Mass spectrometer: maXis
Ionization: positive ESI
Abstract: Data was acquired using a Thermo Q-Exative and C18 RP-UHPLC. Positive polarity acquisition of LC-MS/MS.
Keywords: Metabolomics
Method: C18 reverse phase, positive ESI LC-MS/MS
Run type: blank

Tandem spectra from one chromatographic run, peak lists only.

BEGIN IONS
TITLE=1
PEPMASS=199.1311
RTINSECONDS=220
86.0220 13
107.0189 13
108.0599 14
116.9326 17
119.1031 13
120.9528 13
122.9483 24
138.9625 31
139.0066 13
140.9614 35
152.9575 15
153.0681 14
156.9729 49
157.9626 15
158.9723 31
159.9767 18
165.0195 14
170.9649 14
174.9757 100
175.9860 17
176.9807 54
187.9597 17
END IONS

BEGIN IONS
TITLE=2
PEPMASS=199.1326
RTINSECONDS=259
66.0383 11
84.9616 11
103.9523 9
114.1188 11
116.9306 9
120.9410 11
120.9553 10
126.0283 11
138.9534 48
140.9639 13
156.9637 36
157.9648 9
158.9686 13
163.9690 11
171.9395 11
172.1298 10
174.9758 100
176.9813 18
178.9750 10
185.0386 12
191.9406 9
194.9128 9
END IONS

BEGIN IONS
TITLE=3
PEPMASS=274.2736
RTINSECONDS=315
88.0770 8
88.0957 8
91.0551 8
99.9888 15
105.0750 13
106.0867 19
115.0616 9
141.0674 7
142.0798 8
152.9434 11
162.9398 8
170.9575 10
179.0876 10
188.9686 13
191.0888 14
206.9151 8
230.2480 9
230.9339 8
239.9379 8
252.9187 8
256.2651 19
274.2750 100
END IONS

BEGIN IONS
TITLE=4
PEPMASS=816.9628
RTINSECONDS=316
77.0433 25
84.0861 22
101.0735 25
104.0603 24
110.0734 32
120.0833 63
121.0834 23
129.1038 100
143.1176 27
157.1398 23
183.1138 25
201.1237 26
221.1323 32
229.1249 28
241.0916 20
275.2061 26
282.1122 20
297.1559 21
633.7018 21
653.6642 29
691.8205 20
812.4252 20
END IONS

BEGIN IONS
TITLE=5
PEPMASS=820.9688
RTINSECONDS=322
94.0692 23
102.0577 22
110.0756 30
120.0842 100
129.1048 48
147.1114 26
170.0653 27
183.1111 23
187.0694 22
201.1271 37
219.1436 25
221.1292 36
241.0848 26
249.1248 28
276.1731 26
279.1483 22
316.1838 21
359.1229 20
400.1447 23
516.2448 20
524.1976 23
787.3309 22
END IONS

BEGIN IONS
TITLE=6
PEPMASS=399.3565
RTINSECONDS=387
116.0767 7
135.0808 7
143.0506 6
172.1346 9
204.8955 6
223.9348 6
245.8803 8
256.8605 6
285.8978 6
296.2943 100
297.2973 31
310.8951 7
311.1952 9
314.0401 6
314.8897 6
329.1968 9
347.4125 6
348.2113 8
354.1739 7
357.3347 6
360.3775 6
379.3130 13
END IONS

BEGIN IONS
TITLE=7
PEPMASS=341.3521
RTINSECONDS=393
176.8987 8
230.9278 9
261.8900 9
262.9398 10
266.0467 9
267.9340 12
270.9392 8
278.9191 10
282.8605 8
284.8667 9
290.8974 8
296.2957 100
297.2978 26
299.8829 11
305.2113 9
307.8878 8
322.9017 10
323.9600 8
329.8834 10
331.3907 9
336.2213 10
341.3545 11
END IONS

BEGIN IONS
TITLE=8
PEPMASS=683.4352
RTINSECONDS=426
130.1113 4
151.0408 4
274.9952 4
302.1433 3
331.4049 4
339.2240 4
375.2490 3
390.3627 4
420.8693 5
436.8292 4
442.8160 4
457.8123 4
471.9348 5
481.2130 4
488.7869 4
497.8071 4
502.8499 4
541.2604 4
543.7700 4
610.4137 4
618.7621 3
683.4325 100
END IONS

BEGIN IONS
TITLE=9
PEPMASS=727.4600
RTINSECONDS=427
250.7794 4
252.9532 4
287.1459 4
372.1631 4
373.4413 4
431.8370 5
449.8108 10
468.5551 5
489.1166 4
496.7831 4
499.7962 4
508.7914 5
515.0524 5
548.1828 4
551.4457 5
558.2495 6
585.8434 4
593.7465 4
644.8592 6
648.6559 5
662.2753 4
727.4589 100
END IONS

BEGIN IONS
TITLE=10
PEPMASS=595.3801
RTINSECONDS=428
57.9671 3
86.0975 3
155.0666 3
169.0787 3
172.0697 3
209.0966 4
227.2058 3
243.1476 5
261.0957 3
288.8292 3
293.2685 3
316.9174 3
327.1807 3
342.8878 3
391.3766 3
409.9340 3
428.2750 3
441.8292 3
509.2713 3
531.2661 3
558.1836 3
595.3812 100
END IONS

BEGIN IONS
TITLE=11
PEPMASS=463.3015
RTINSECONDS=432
84.9632 8
137.0610 7
164.9282 10
185.1142 7
201.1198 7
203.9176 10
215.0953 7
227.8957 7
261.1761 7
324.2640 7
327.1847 8
333.3767 8
337.1584 8
339.2299 10
346.2443 6
357.1653 9
359.2761 6
370.9217 6
377.1845 7
393.1894 9
396.8427 7
463.3018 100
END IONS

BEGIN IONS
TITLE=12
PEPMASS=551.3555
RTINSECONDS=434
90.9801 7
199.1009 8
202.9226 6
205.0264 8
227.1283 8
259.1180 7
267.0562 6
285.0682 7
299.2431 6
321.2367 12
329.8836 8
343.1277 9
345.2381 14
346.2449 10
364.2333 7
368.8805 11
380.8463 9
419.8224 7
453.1418 8
471.3051 7
484.7612 6
551.3558 100
END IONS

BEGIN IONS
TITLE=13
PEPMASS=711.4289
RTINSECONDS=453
140.9871 7
300.8683 8
315.1859 14
392.9281 8
396.9855 8
398.8889 9
401.1313 7
428.8351 8
462.2213 9
517.2975 10
518.8087 8
519.7963 7
536.9543 9
577.8009 8
578.0128 7
615.0151 7
626.7546 7
630.1234 7
640.2188 7
696.6127 7
708.4999 11
711.4316 100
END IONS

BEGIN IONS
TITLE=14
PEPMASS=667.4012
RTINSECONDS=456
133.0850 10
257.0069 9
323.7238 9
336.8558 9
343.2158 8
350.2340 8
421.1143 7
434.3401 9
438.8136 9
491.2295 8
494.3052 8
499.7516 8
504.3711 7
509.7967 8
510.3354 8
512.1064 7
567.8822 8
580.8168 9
581.7418 8
620.7322 9
664.4927 14
667.4031 100
END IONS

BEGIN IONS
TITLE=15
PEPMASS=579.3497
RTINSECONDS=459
158.9724 9
183.1127 7
216.0594 8
262.8976 8
280.3315 9
301.1467 14
301.8963 8
302.1438 14
303.1467 8
305.2504 8
312.1296 8
322.8084 9
400.8418 13
422.4813 8
436.8166 8
453.2017 8
458.8079 9
521.1790 9
533.7845 8
541.2509 7
577.0232 7
579.3479 100
END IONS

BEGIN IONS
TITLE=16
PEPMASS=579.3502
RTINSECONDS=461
78.9815 13
175.0396 11
184.0771 14
233.1018 9
233.1261 12
234.9722 13
236.9050 9
279.1946 10
301.1042 11
301.1448 35
371.2473 9
372.9499 11
378.8236 10
392.9279 12
401.8323 13
427.8434 11
457.3489 15
474.7766 11
517.0848 11
576.4159 32
577.4183 10
579.3515 100
END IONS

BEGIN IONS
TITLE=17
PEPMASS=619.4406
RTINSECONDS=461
101.0062 14
112.0555 10
167.9973 11
269.9976 11
273.0669 10
274.9327 15
282.9540 10
287.9516 10
292.2517 11
301.1544 10
341.2099 11
343.1531 11
351.9660 12
389.8446 10
391.9836 10
393.9691 25
412.0138 14
475.9879 17
477.9909 21
540.0056 35
558.0203 14
619.4360 100
END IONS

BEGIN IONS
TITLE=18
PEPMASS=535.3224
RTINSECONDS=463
213.0450 12
215.0576 11
220.9335 11
245.0705 14
255.2279 12
262.9137 12
267.1627 27
268.9307 11
285.1736 27
287.1833 10
300.9039 11
303.1855 50
304.1871 28
321.1954 14
343.2160 11
350.9452 10
395.0077 10
444.9610 13
495.3182 11
532.3887 22
533.2804 11
535.3268 100
END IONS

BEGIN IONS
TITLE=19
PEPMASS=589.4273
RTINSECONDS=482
175.0422 8
187.9187 8
216.1461 7
216.9945 7
238.9656 9
256.1471 8
278.1956 9
307.2601 7
316.9246 10
319.1687 9
322.9194 7
337.1002 8
337.2425 10
343.2488 6
351.2465 8
375.2144 7
404.8705 10
417.0487 9
429.6875 7
489.8204 7
573.1859 7
589.4266 100
END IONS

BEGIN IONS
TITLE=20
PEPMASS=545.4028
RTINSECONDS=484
147.0005 9
149.0223 7
159.1180 8
162.9980 9
178.9617 7
184.9169 10
218.9316 7
230.9338 9
234.0103 8
263.1913 7
277.2086 8
301.1373 7
327.2392 7
332.8471 8
341.2116 7
344.8604 7
349.0186 8
352.3653 8
409.1439 8
449.8215 8
452.7946 7
545.4006 100
END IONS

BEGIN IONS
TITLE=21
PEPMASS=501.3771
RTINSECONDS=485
90.9785 14
124.9195 9
138.0521 8
157.0586 8
158.9734 9
162.9982 7
167.1023 7
199.1374 7
233.0809 9
260.0373 8
279.8996 7
297.0670 8
301.1411 7
324.9235 8
327.2263 11
367.0769 8
398.8417 9
409.0981 7
414.3418 8
418.9352 10
496.5049 8
501.3772 100
END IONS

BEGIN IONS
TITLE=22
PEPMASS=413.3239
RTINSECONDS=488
119.0856 9
197.7927 10
200.9241 7
208.1261 8
218.1144 8
227.1520 7
252.8930 8
258.0786 7
278.9042 8
279.1080 9
281.8947 9
299.1876 7
300.8872 8
308.1317 7
313.2027 8
331.8356 7
339.8795 10
340.8845 7
344.0151 8
351.2761 9
411.3277 8
413.3231 100
END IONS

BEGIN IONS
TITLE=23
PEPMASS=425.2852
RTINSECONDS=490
90.9792 8
121.0834 10
158.9676 9
167.0842 10
233.0747 8
233.1081 8
240.9212 16
263.9014 9
268.1879 9
282.1789 11
295.2058 9
300.8822 9
301.0029 12
304.2259 9
321.0754 9
324.3303 11
337.1974 12
339.2390 9
342.8455 8
343.8239 9
356.9214 10
425.2874 100
END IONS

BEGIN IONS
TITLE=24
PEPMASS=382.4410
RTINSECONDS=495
114.0975 9
135.1177 8
156.1578 5
177.0917 5
182.9622 6
212.2330 5
214.2558 29
215.2614 14
240.2703 4
262.0539 5
273.1588 5
290.8735 6
291.2703 9
302.3630 6
305.1937 6
322.2660 5
325.2061 6
325.2814 5
339.1874 6
346.2385 5
354.3531 4
382.4407 100
END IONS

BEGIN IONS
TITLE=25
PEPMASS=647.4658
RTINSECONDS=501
166.9249 8
206.0667 7
208.9101 8
233.0807 8
240.9181 13
249.1109 10
269.9912 8
275.9854 7
308.9038 8
312.8786 8
322.8614 7
327.2254 11
330.8374 7
343.2380 7
344.9860 9
345.1706 8
346.9050 9
366.8672 7
374.2403 8
402.8573 7
557.1797 8
647.4706 100
END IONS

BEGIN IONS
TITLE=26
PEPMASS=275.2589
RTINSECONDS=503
91.0560 48
105.0714 68
115.0560 18
117.0719 87
129.0719 41
141.0733 25
155.0879 69
165.0746 20
178.0815 54
179.0889 35
189.0705 25
190.0778 17
191.0882 100
192.0932 18
193.1012 28
202.0800 25
203.0881 57
204.0967 41
205.1033 74
217.1020 45
218.1111 93
233.1333 82
END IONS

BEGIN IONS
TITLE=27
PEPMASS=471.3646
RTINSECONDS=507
127.9324 9
176.0299 7
209.1572 9
215.0954 6
217.0913 6
230.2426 6
231.8592 6
234.0772 7
246.8881 6
249.1798 6
256.0613 7
280.2786 7
335.2197 7
337.1807 7
345.2427 7
360.8455 6
366.8709 6
404.2550 9
424.1550 6
467.8285 7
469.3777 7
471.3633 100
END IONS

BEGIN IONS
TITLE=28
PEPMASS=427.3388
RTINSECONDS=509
90.9782 11
96.0459 11
135.1154 9
166.0091 11
177.0520 9
184.9790 10
209.1829 10
247.1660 10
301.2144 12
312.1579 10
313.2793 9
315.1891 11
324.3222 18
325.3172 11
327.2260 11
359.1178 10
373.2455 11
379.2686 9
389.3305 9
401.3183 12
425.3633 10
427.3394 100
END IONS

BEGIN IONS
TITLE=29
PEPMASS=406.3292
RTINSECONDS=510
158.0088 13
164.9222 10
189.0211 10
206.1462 11
222.9143 20
259.2007 11
261.0121 10
277.1750 12
296.8847 11
319.2288 12
325.0588 10
328.8442 10
337.2203 17
338.2140 11
351.0152 12
360.3240 100
361.3337 17
362.3282 27
363.3264 11
389.2204 10
404.2928 14
406.3318 46
END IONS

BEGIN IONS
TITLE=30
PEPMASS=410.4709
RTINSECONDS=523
114.0656 4
116.9735 3
196.0855 4
209.0650 3
214.2572 9
215.2683 4
227.1879 4
242.2831 11
243.2888 10
247.0816 3
283.1612 4
285.1920 4
320.2990 3
328.2459 3
338.2544 4
340.2463 3
343.2413 6
345.2293 3
352.2046 3
388.1037 4
408.2855 4
410.4715 100
END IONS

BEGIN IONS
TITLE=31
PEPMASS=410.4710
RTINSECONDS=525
82.9487 6
123.8463 5
127.9908 6
147.8451 4
192.9829 5
197.0554 5
213.0911 7
214.2539 23
215.2643 4
227.1100 4
242.2872 10
243.2872 5
261.1440 5
268.2950 5
270.3242 6
274.1881 4
297.1830 6
297.2206 5
327.2256 5
350.2784 4
357.1953 4
410.4701 100
END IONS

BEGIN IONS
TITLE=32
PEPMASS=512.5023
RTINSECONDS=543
102.0933 8
106.0893 9
115.1211 7
163.9084 6
165.1343 6
201.8675 6
202.9790 6
212.1431 8
213.1143 6
224.7972 7
229.2390 6
256.2634 91
257.2675 17
274.2802 7
278.8525 6
283.2639 100
283.7168 7
284.2666 14
293.2142 7
311.2949 13
465.1190 7
512.5013 79
END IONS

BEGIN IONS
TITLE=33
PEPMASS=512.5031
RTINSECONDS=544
82.0784 5
88.0769 8
95.0898 6
102.0933 9
184.8866 6
212.2388 7
228.2360 15
240.2703 6
246.2387 7
247.2379 5
256.2639 84
257.2682 28
274.2811 16
275.2738 8
283.2627 100
284.2665 30
311.2954 11
327.2259 5
328.2316 6
457.1023 5
473.2919 6
512.5040 88
END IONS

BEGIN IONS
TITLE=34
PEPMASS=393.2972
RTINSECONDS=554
109.1039 6
121.0282 7
122.9586 5
125.1350 6
132.0436 6
135.0507 8
149.0260 100
150.0303 8
151.0751 7
167.0353 7
178.0984 7
195.0986 7
206.1179 6
206.1388 6
213.0941 7
237.1101 6
267.0983 6
303.2333 8
349.1748 6
350.2265 7
391.2782 17
393.2999 17
END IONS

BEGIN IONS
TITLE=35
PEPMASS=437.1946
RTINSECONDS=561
107.9689 35
133.1032 27
134.0176 25
158.9672 27
172.1478 27
184.8913 100
185.8939 31
186.2410 28
214.2605 35
216.9885 30
222.9084 25
223.0716 31
242.2913 36
248.8815 35
303.1064 29
342.1408 33
378.1812 27
389.2635 30
399.2975 28
435.1864 26
435.3249 37
437.1927 100
END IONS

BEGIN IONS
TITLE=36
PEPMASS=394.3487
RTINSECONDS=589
89.8960 1
90.9792 1
95.0841 1
120.0814 1
134.0132 1
134.0987 15
135.1026 3
138.1408 1
147.1235 1
156.0909 1
158.9676 1
170.0959 1
195.8853 1
205.1118 1
216.1434 1
259.7455 1
322.2526 5
323.2598 2
349.2322 1
361.4443 1
385.4027 1
394.3471 100
END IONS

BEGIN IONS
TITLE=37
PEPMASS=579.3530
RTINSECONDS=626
90.9755 13
119.0490 13
148.9861 13
170.0576 13
202.0515 11
217.0300 11
229.0709 12
249.0765 11
255.1558 12
270.2462 13
327.2286 28
328.2317 12
380.8775 11
387.2550 12
443.1557 14
446.2705 11
473.1326 11
557.3913 12
575.4545 13
576.4373 15
577.4926 17
579.3488 100
END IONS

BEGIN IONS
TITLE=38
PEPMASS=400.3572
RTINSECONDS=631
162.9994 16
172.1353 9
184.8894 8
196.0214 9
199.0725 8
210.1039 9
230.1639 8
232.0769 9
233.0794 9
233.1259 9
255.1647 9
256.0578 8
273.1390 8
275.1633 13
284.2548 10
309.1817 19
327.1627 9
344.2917 8
355.2023 13
356.2047 9
385.3300 8
400.3571 100
END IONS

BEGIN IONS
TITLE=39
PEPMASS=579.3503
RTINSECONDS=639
107.9713 9
158.9678 14
184.0279 11
184.8899 12
216.0648 13
224.1633 9
227.1315 9
233.0802 10
235.0275 9
245.0677 10
299.1919 12
313.1921 10
315.1828 16
317.0385 11
327.2310 15
343.2157 15
437.1974 10
445.1167 10
451.0289 9
472.2556 9
576.3962 10
579.3538 100
END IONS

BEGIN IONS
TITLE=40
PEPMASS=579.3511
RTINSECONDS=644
90.9774 11
124.0877 9
184.8889 11
184.9766 9
216.9216 10
276.1044 9
297.1526 10
327.1021 11
327.2281 21
328.2299 10
341.2192 10
345.2410 12
349.2380 9
357.1808 11
375.1226 9
393.2161 11
399.2864 10
463.0940 9
533.3586 10
576.3546 11
576.4347 9
579.3519 100
END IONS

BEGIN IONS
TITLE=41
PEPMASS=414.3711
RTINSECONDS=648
151.9608 11
163.1472 10
178.0081 10
183.1208 9
200.1116 11
221.0100 11
245.1106 11
247.0940 11
249.2392 10
257.1087 12
278.1972 16
283.2582 9
298.2703 9
301.0579 12
301.1750 12
311.2233 11
313.1913 10
347.2564 10
377.3004 12
395.2917 11
412.8250 9
414.3718 100
END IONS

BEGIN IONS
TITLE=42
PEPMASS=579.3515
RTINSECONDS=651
107.9714 8
132.1102 14
155.0251 8
155.0424 8
158.9605 8
173.0522 8
184.8904 7
184.9810 7
221.0138 10
226.0873 10
227.0898 7
249.0299 9
255.0653 14
263.1404 7
276.9975 8
324.0037 8
327.2295 11
362.1731 7
372.2219 8
427.1583 9
576.4620 8
579.3512 100
END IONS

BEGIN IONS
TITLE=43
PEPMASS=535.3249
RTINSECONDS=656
90.9855 17
135.0208 14
139.0395 12
161.0159 13
162.9978 29
164.0022 11
181.1277 12
184.8981 13
200.8747 11
213.0217 12
220.9985 17
230.9883 12
255.0572 18
261.1025 14
278.1926 13
298.9727 14
331.1412 12
410.0754 12
421.0941 12
474.2832 13
533.3150 13
535.3223 100
END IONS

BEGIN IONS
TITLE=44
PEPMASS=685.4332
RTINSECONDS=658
156.9912 9
184.8929 9
234.9661 9
275.0515 9
299.1913 9
315.1988 11
327.2888 10
343.2234 9
344.2236 10
412.1753 9
497.3730 10
533.3397 13
569.2380 9
608.3972 9
621.4160 8
633.3962 10
643.3613 10
655.9167 9
683.1988 9
683.2664 10
683.4395 19
685.4324 100
END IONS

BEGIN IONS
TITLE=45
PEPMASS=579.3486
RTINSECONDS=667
90.9792 17
125.0595 12
148.9833 10
158.9601 10
243.0938 11
255.0570 10
271.1684 10
278.1877 14
301.1822 10
313.1987 10
313.8428 11
327.2236 15
345.2076 14
373.0192 10
373.2373 16
403.7316 11
451.2014 10
460.2703 10
473.3701 14
493.2365 10
534.4653 12
579.3540 100
END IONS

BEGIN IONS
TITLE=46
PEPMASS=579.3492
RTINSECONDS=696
132.9792 11
209.0157 9
219.0104 11
239.1463 11
246.0727 9
255.0526 9
259.0754 8
263.0808 8
299.1938 9
307.2352 11
325.2088 9
327.2265 24
346.9963 10
352.0844 10
355.9894 9
371.1849 9
443.2208 10
453.2038 9
493.2457 12
535.3094 9
549.2758 9
579.3431 100
END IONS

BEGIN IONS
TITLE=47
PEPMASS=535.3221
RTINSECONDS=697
90.9862 11
145.0203 10
162.9982 15
221.2451 9
227.1268 10
232.0697 10
255.1508 10
257.0022 12
270.9016 9
278.0847 9
301.2131 18
333.0845 9
343.2212 12
361.1908 10
362.8134 11
403.0264 9
488.2659 9
532.3745 9
532.4943 11
533.2540 12
533.3130 9
535.3201 100
END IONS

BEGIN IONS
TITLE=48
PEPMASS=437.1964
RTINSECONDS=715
52.9749 7
101.0709 7
105.0076 6
112.0521 8
137.9712 9
158.9662 8
164.9974 7
166.0898 7
168.0397 7
184.9804 12
191.0341 6
217.0811 7
218.0898 8
230.9959 7
233.0003 9
255.0634 8
299.1212 9
323.0004 6
394.2481 8
435.2238 8
435.3349 7
437.1971 100
END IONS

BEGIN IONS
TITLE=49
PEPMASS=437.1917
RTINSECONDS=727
115.0801 9
132.9904 10
158.9948 9
162.9991 17
185.0188 9
197.0295 11
201.0427 9
207.0627 10
226.8784 10
234.0821 8
240.0598 11
260.1319 8
267.0350 9
269.0629 9
271.0982 13
280.7100 9
300.0915 9
303.1200 9
327.2253 23
346.1631 10
388.3645 11
437.1913 100
END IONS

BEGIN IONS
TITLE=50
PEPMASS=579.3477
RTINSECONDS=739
130.0885 15
155.0305 15
158.9974 14
163.0460 13
174.9946 16
175.0341 13
177.0215 18
190.9088 13
199.1088 15
233.0772 12
255.0630 13
262.8620 16
274.1583 14
289.1399 15
327.2203 19
343.2328 16
353.1786 12
430.1651 14
443.3721 12
487.1616 13
515.0699 14
579.3516 100
END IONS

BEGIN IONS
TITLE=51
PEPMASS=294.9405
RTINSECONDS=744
83.0883 10
114.9551 9
115.9652 100
116.9761 8
117.9614 79
119.9574 8
119.9770 10
121.1032 10
133.9772 14
137.9696 7
149.9632 8
150.9629 10
154.1548 8
158.0867 7
158.9653 25
161.1003 9
176.9809 8
179.1083 8
213.9397 9
229.9624 8
252.2523 10
293.2089 8
END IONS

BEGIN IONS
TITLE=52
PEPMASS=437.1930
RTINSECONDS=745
90.9793 12
137.1358 13
146.9213 13
158.9716 17
158.9928 13
163.0025 25
178.9939 12
197.0140 12
203.0474 11
203.7761 12
233.0810 14
245.0987 12
278.1888 13
283.1284 15
285.0377 12
299.1177 15
301.1411 19
301.2239 14
305.1214 12
434.2783 15
435.3201 12
437.1934 100
END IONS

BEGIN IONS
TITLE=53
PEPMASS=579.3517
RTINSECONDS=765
90.9814 12
121.0619 8
132.9869 9
135.0050 10
141.0654 8
190.9028 8
219.0265 12
230.0925 12
243.9335 9
262.8633 10
299.1889 8
304.1123 9
315.1940 9
327.1964 12
327.2236 13
328.2185 11
343.2189 10
346.2473 13
351.2234 10
369.0915 9
532.3962 10
579.3540 100
END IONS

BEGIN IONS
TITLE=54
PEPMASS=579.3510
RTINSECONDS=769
90.9814 11
143.0035 8
173.0576 8
178.0991 8
245.0620 8
255.0813 9
266.0866 8
276.9912 7
277.1467 8
299.1924 7
300.2003 9
314.9472 8
315.1518 7
340.1598 7
343.2260 12
360.2277 9
373.1933 8
373.2374 9
415.2985 7
441.1671 8
577.3317 7
579.3521 100
END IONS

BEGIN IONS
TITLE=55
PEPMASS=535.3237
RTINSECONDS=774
90.9773 19
121.9489 10
135.0369 13
140.0492 12
158.9700 12
162.9979 17
183.0644 10
187.0124 11
198.9941 11
203.0641 11
243.1168 10
271.1487 10
301.2119 26
311.2034 10
315.1874 10
328.9669 11
355.2744 10
399.1268 11
410.2041 11
419.9973 12
489.3036 12
535.3215 100
END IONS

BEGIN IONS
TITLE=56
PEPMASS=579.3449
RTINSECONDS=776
139.0390 16
159.9637 12
171.0435 11
214.0813 12
221.0185 10
231.0933 13
244.9110 11
259.1299 10
278.1839 10
291.1950 10
321.2311 11
327.2317 13
345.1584 10
350.2554 12
393.2265 11
443.0493 12
447.3150 10
465.0493 10
493.2481 10
577.2515 10
577.5572 12
579.3510 100
END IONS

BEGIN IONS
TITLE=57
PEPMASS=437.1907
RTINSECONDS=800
90.9805 9
123.0439 10
132.9879 10
158.9654 9
162.9965 18
211.0433 10
212.2348 8
243.2827 9
255.0575 17
262.0815 12
288.1490 9
289.0710 9
301.1389 9
301.1768 12
301.2044 10
303.0742 9
325.2217 11
325.2509 8
366.3548 8
382.2611 9
394.1285 8
437.1897 100
END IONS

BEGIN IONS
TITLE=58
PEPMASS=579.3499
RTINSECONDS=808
135.0091 12
139.0370 9
184.8898 9
226.9603 9
231.0909 10
235.0118 10
242.0022 11
252.9754 10
255.0612 14
274.9756 10
279.1946 12
327.2338 17
373.2356 9
392.0418 11
409.1578 9
444.1475 10
458.1230 9
489.4026 9
493.2538 9
518.9807 10
577.3603 9
579.3501 100
END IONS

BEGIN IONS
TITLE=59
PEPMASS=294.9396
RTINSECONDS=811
59.9667 10
90.9788 16
92.9482 12
104.9904 11
111.1188 10
115.9670 100
116.9715 11
117.9619 22
119.9579 20
133.9735 10
135.9712 14
143.0898 20
145.0783 10
172.0903 13
202.0734 11
212.9428 10
220.1300 10
226.0385 12
229.9573 13
247.9695 18
253.8769 10
254.2816 11
END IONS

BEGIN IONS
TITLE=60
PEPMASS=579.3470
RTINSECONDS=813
90.9770 12
163.0051 15
190.9124 11
205.0086 11
209.0961 13
216.9705 10
229.9342 15
253.0537 13
288.1364 11
312.9724 10
320.8072 11
326.2134 14
327.2247 29
334.1166 10
372.2542 15
373.2292 12
374.2321 10
420.8193 12
423.7893 11
576.3203 12
577.3181 14
579.3505 100
END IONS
